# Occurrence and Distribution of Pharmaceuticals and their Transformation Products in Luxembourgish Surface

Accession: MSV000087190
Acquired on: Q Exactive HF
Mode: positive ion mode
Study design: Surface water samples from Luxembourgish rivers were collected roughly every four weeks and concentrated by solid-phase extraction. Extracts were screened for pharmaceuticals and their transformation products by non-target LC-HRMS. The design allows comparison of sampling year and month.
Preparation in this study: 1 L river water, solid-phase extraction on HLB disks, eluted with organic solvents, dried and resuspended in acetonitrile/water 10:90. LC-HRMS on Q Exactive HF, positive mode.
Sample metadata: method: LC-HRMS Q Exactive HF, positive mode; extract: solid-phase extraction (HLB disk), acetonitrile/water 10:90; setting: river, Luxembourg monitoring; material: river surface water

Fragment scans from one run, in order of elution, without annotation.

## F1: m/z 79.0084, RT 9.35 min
strong (>30%): 61.0109 63.9979
medium (5-30%): 62.0187

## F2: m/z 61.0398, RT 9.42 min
strong (>30%): 61.0109 61.0399 61.0650 61.0844
medium (5-30%): 61.0287

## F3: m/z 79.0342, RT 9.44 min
strong (>30%): 61.0109 63.9979
medium (5-30%): 62.0187

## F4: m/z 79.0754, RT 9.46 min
strong (>30%): 61.0109 63.9979
medium (5-30%): 62.0187

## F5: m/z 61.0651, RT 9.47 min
strong (>30%): 61.0109 61.0399 61.0651
medium (5-30%): 61.0287 61.0844

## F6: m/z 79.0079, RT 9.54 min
strong (>30%): 61.0108 63.9979
medium (5-30%): 62.0186

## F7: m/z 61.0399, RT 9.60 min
strong (>30%): 61.0109 61.0399 61.0651 61.0844
medium (5-30%): 61.0287

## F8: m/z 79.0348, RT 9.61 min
strong (>30%): 61.0109 63.9979
medium (5-30%): 62.0187

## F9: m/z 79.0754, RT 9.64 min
strong (>30%): 61.0109 63.9979
medium (5-30%): 62.0187

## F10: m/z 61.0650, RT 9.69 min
strong (>30%): 61.0650
weak (<5%): 57.9341

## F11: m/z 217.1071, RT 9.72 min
strong (>30%): 155.0705 217.1064
medium (5-30%): 83.0493 111.0443 129.0548 173.0811
weak (<5%): 55.0545 83.0857 85.0650 127.0756 157.0181 199.0969

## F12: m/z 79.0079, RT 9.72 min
strong (>30%): 61.0108 63.9979
medium (5-30%): 62.0187

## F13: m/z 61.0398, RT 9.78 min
strong (>30%): 61.0399
weak (<5%): 59.0633

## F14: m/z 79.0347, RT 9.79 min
strong (>30%): 61.0108 63.9979
medium (5-30%): 62.0187

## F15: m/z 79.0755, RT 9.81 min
strong (>30%): 61.0108 63.9979
medium (5-30%): 62.0187

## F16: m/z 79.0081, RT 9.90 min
strong (>30%): 61.0109 63.9979
medium (5-30%): 62.0187

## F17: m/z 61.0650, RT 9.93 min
strong (>30%): 61.0651
weak (<5%): 59.0838

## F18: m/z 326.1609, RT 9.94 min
strong (>30%): 220.1196 326.1613
medium (5-30%): 107.0494

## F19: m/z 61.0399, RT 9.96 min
strong (>30%): 61.0109 61.0399 61.0651 61.0844
medium (5-30%): 61.0287

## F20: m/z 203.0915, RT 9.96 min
strong (>30%): 101.0599 111.0443 129.0548 203.0916
medium (5-30%): 55.0545 57.0338 83.0493 147.0654 157.0864
weak (<5%): 123.0807 144.9976 157.1014 185.1329

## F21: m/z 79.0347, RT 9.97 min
strong (>30%): 61.0108 63.9979
medium (5-30%): 62.0187

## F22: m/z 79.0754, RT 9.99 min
strong (>30%): 61.0108 63.9979
medium (5-30%): 62.0187

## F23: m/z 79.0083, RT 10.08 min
strong (>30%): 61.0109 63.9979
medium (5-30%): 62.0187

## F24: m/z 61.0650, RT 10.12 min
strong (>30%): 61.0109 61.0399 61.0650 61.0844
medium (5-30%): 61.0287

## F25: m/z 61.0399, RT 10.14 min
strong (>30%): 61.0109 61.0399 61.0650 61.0844
medium (5-30%): 61.0287

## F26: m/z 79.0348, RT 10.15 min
strong (>30%): 61.0108 63.9979
medium (5-30%): 62.0187

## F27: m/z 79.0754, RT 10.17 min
strong (>30%): 61.0109 63.9979
medium (5-30%): 62.0187

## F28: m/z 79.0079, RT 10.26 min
strong (>30%): 61.0109 63.9979
medium (5-30%): 62.0187

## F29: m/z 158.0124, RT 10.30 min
strong (>30%): 158.0126
weak (<5%): 58.0654 102.0916 120.0388 129.9861 138.0492 144.0015

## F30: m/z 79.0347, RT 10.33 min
strong (>30%): 61.0109 63.9979
medium (5-30%): 62.0187

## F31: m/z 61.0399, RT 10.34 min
strong (>30%): 61.0109 61.0399 61.0650 61.0844
medium (5-30%): 61.0287

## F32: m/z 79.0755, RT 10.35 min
strong (>30%): 61.0109 63.9979
medium (5-30%): 62.0187

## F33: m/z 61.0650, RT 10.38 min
strong (>30%): 61.0109 61.0399 61.0651
medium (5-30%): 61.0287 61.0844

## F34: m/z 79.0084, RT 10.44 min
strong (>30%): 61.0109 63.9979
medium (5-30%): 62.0187

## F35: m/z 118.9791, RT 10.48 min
strong (>30%): 91.0544
medium (5-30%): 72.9372 90.9479 104.9636
weak (<5%): 56.9425 117.0701

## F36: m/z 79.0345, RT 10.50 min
strong (>30%): 61.0109 63.9979
medium (5-30%): 62.0187

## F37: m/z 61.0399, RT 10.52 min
strong (>30%): 61.0109 61.0399 61.0650
medium (5-30%): 61.0287 61.0844

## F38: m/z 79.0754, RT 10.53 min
strong (>30%): 61.0109 63.9979
medium (5-30%): 62.0187

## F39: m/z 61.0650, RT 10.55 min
strong (>30%): 61.0109 61.0399 61.0650
medium (5-30%): 61.0287 61.0844

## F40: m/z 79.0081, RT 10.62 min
strong (>30%): 61.0108 63.9979
medium (5-30%): 62.0186

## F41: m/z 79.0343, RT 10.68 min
strong (>30%): 61.0108 63.9979
medium (5-30%): 62.0187

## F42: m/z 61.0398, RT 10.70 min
strong (>30%): 61.0109 61.0399 61.0650 61.0844
medium (5-30%): 61.0287

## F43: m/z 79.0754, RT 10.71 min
strong (>30%): 61.0108 63.9979
medium (5-30%): 62.0187

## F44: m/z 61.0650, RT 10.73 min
strong (>30%): 61.0109 61.0399 61.0650
medium (5-30%): 61.0287 61.0844

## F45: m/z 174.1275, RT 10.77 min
strong (>30%): 160.0135 174.1279
medium (5-30%): 116.9663 117.9662 130.9820 131.9817 132.0809 145.9971 146.0602 157.9970 159.0134 159.9848

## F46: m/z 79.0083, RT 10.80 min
strong (>30%): 61.0108 63.9979
medium (5-30%): 62.0186

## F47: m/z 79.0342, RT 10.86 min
strong (>30%): 61.0109 63.9979
medium (5-30%): 62.0187

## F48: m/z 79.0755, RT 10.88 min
strong (>30%): 61.0109 63.9979
medium (5-30%): 62.0187

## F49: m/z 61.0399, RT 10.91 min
strong (>30%): 61.0109 61.0399 61.0651 61.0844

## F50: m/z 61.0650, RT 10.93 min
strong (>30%): 61.0109 61.0399 61.0650
medium (5-30%): 61.0287 61.0844

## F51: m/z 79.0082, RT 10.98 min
strong (>30%): 61.0109 63.9979
medium (5-30%): 62.0187

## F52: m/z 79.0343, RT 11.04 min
strong (>30%): 61.0109 63.9979
medium (5-30%): 62.0187

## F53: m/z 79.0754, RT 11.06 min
strong (>30%): 61.0109 63.9979
medium (5-30%): 62.0187

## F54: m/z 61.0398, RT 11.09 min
strong (>30%): 61.0109 61.0399 61.0651
medium (5-30%): 61.0287 61.0844

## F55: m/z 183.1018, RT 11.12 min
strong (>30%): 99.0443 123.0806 137.0963 165.0912 183.1018
medium (5-30%): 81.0701 95.0493 95.0857 109.1014 124.0760 127.0754 134.9565 150.9514 151.0394

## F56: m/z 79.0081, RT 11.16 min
strong (>30%): 61.0108 63.9979
medium (5-30%): 62.0186

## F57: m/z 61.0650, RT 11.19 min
strong (>30%): 61.0109 61.0399 61.0651
medium (5-30%): 61.0844

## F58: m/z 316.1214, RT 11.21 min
strong (>30%): 316.1193
medium (5-30%): 60.0447 74.0603 130.0661 150.8907 162.9448 211.8097 225.0916 236.1648 298.1083 298.1439
weak (<5%): 57.0372 62.9100

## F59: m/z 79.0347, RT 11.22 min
strong (>30%): 61.0108 63.9979
medium (5-30%): 62.0187

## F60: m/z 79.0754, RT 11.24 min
strong (>30%): 61.0109 63.9979
medium (5-30%): 62.0187

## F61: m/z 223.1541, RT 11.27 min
strong (>30%): 59.0495 89.0598 95.0859 121.1012 137.0461 163.0756 163.1119 167.0858 177.0912 177.1277 195.0805 205.0860 205.1230 205.1592

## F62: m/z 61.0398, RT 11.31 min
strong (>30%): 61.0109 61.0399 61.0651
medium (5-30%): 61.0287 61.0844

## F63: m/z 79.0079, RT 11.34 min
strong (>30%): 61.0108 63.9979
medium (5-30%): 62.0187

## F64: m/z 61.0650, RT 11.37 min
strong (>30%): 61.0109 61.0399 61.0650
medium (5-30%): 61.0844

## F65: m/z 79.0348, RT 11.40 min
strong (>30%): 61.0108 63.9979
medium (5-30%): 62.0186

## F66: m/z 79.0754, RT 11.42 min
strong (>30%): 61.0108 63.9979
medium (5-30%): 62.0187

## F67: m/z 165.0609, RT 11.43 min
strong (>30%): 137.0155
medium (5-30%): 104.9635 122.9740
weak (<5%): 119.0191 150.9690

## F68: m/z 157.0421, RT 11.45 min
strong (>30%): 120.0765 157.0425
medium (5-30%): 119.0687

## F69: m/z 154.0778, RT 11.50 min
strong (>30%): 118.0653 119.0731
weak (<5%): 91.0544

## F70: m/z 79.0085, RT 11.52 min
strong (>30%): 61.0109 63.9979
medium (5-30%): 62.0187

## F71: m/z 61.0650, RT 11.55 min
strong (>30%): 61.0109 61.0399 61.0650
medium (5-30%): 61.0844

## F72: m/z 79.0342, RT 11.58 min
strong (>30%): 61.0109 63.9979
medium (5-30%): 62.0187

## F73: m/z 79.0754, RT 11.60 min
strong (>30%): 61.0109 63.9979
medium (5-30%): 62.0187

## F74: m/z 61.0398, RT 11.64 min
strong (>30%): 61.0109 61.0399 61.0650
medium (5-30%): 61.0844

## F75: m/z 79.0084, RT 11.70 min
strong (>30%): 61.0108 63.9979
medium (5-30%): 62.0187

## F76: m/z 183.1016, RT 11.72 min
strong (>30%): 137.0963 183.1017
medium (5-30%): 81.0700 93.0701 95.0857 99.0443 109.0649 109.1015 119.0859 123.0806 147.0806 150.9513 155.0858 165.0912

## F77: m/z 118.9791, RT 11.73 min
strong (>30%): 91.0544
medium (5-30%): 72.9372 90.9479 104.9635
weak (<5%): 56.9425 117.0701

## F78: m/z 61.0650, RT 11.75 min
strong (>30%): 61.0109 61.0399 61.0650
medium (5-30%): 61.0844

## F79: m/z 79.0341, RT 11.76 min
strong (>30%): 61.0108 63.9979
medium (5-30%): 62.0186

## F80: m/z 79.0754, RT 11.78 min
strong (>30%): 61.0108 63.9979
medium (5-30%): 62.0187

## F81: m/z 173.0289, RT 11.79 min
strong (>30%): 159.0133
medium (5-30%): 116.9663 130.9820 144.9976 156.9978 173.0291

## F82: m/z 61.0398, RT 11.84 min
strong (>30%): 61.0109 61.0399 61.0650
medium (5-30%): 61.0844

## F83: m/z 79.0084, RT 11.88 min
strong (>30%): 61.0108 63.9979
medium (5-30%): 62.0187

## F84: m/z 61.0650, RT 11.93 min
strong (>30%): 61.0109 61.0399 61.0650
medium (5-30%): 61.0844

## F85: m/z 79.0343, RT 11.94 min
strong (>30%): 61.0108 63.9979
medium (5-30%): 62.0187

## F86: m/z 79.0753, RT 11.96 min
strong (>30%): 61.0108 63.9979
medium (5-30%): 62.0186

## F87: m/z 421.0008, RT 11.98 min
strong (>30%): 221.0190 223.0159 238.9850 240.9820 421.0014
medium (5-30%): 203.0085

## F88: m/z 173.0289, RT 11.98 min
strong (>30%): 159.0133
medium (5-30%): 111.0442 116.9663 130.9820 144.9977 155.0705 156.9977 173.0291

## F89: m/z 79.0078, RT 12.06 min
strong (>30%): 61.0109 63.9979
medium (5-30%): 62.0187

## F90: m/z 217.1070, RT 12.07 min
strong (>30%): 155.0705 217.1059
medium (5-30%): 111.0442 129.0548 173.0811
weak (<5%): 55.0545 83.0492 83.0856 85.0649 89.0234 101.0600 127.0755 199.0966

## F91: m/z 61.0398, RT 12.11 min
strong (>30%): 61.0109 61.0399 61.0650
medium (5-30%): 61.0843
